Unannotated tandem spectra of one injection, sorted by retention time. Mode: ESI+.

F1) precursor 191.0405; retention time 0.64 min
191.0406	100
173.0300	20
150.0142	1
62.9822	3

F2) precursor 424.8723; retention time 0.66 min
250.9217	2
214.0061	2
191.0766	18
191.0406	100
173.0305	3
135.0030	22
80.9482	6

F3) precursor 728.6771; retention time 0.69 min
541.0231	2
432.6972	2
374.7364	4
316.7769	6
314.7790	9
312.7834	3
302.8299	5
258.8184	11
256.8212	33
254.8243	14
244.8710	7
203.0531	5
200.8597	6
198.8629	23
196.8655	20
191.0401	2
164.9305	3
140.9036	5
138.9066	7
91.8883	3
82.9452	32
80.9481	100

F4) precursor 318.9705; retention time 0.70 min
244.8711	3
222.8896	2
203.0528	100
186.9122	2
164.9303	27
138.9066	23
82.9451	13
80.9481	89

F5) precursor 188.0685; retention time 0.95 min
188.0687	100
165.0066	11
164.9847	15
146.9626	6
128.9509	17
113.9639	10
88.9381	5
78.9855	5
55.9351	6

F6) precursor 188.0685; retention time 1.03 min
188.0684	100
165.0070	8
164.9846	15
164.9415	5
147.1660	5
128.9505	12
113.9636	13
110.9650	5
105.9349	5
88.9686	5
81.9523	5
68.0500	7
55.9350	5
51.9351	4

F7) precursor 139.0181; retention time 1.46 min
113.9638	3
97.9915	10
79.0216	11
56.9654	100

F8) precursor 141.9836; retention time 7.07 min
141.9834	3
118.9676	100
116.9665	3
113.9635	4
110.0176	3
107.0188	4
101.0031	19
100.9569	30
98.0135	30
96.0069	5
95.0088	5
89.0081	8
87.0017	25
86.0038	41
81.0172	3
79.0218	4
77.9966	18
76.9986	17
74.9756	4
59.9307	12
56.9654	6

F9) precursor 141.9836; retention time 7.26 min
141.9840	7
118.9676	100
114.0912	4
107.0188	5
101.0600	4
101.0034	14
100.9570	27
100.0144	2
98.0136	31
96.0069	8
95.0090	6
89.0083	16
87.0017	12
86.0038	36
79.0215	4
77.9965	10
76.9986	18
59.9308	14
59.9282	2
56.9654	6

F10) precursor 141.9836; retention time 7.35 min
141.9837	5
118.9676	100
114.0912	4
113.9638	3
109.0195	3
107.0184	3
101.0251	3
101.0034	15
100.9569	20
98.0135	21
96.0068	6
95.0091	8
89.0083	14
87.0017	22
86.0037	31
79.0216	4
77.9964	9
76.9986	23
59.9308	12
56.9653	7

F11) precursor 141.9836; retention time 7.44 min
141.9837	8
128.9631	4
118.9676	100
114.0913	3
109.0195	3
107.0185	2
101.0034	13
100.9570	25
98.0136	16
96.0069	4
95.0089	7
89.0080	8
87.0017	18
86.0038	31
79.0214	4
77.9965	11
76.9986	14
59.9307	8
56.9654	4

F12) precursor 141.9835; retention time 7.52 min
141.9839	4
128.9627	3
118.9675	100
101.0032	12
100.9570	27
98.0136	18
96.0068	4
95.0088	4
89.0080	8
87.0016	19
86.0037	27
79.0213	2
77.9963	5
76.9986	16
59.9307	13
56.9654	4

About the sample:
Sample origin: Mus musculus
Instrument: Q Exactive
Preparation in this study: Pull-down with NQO1 and mouse liver extracts; non-targeted LC-MS/MS on Q Exactive.
Sample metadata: material: liver extract
Study: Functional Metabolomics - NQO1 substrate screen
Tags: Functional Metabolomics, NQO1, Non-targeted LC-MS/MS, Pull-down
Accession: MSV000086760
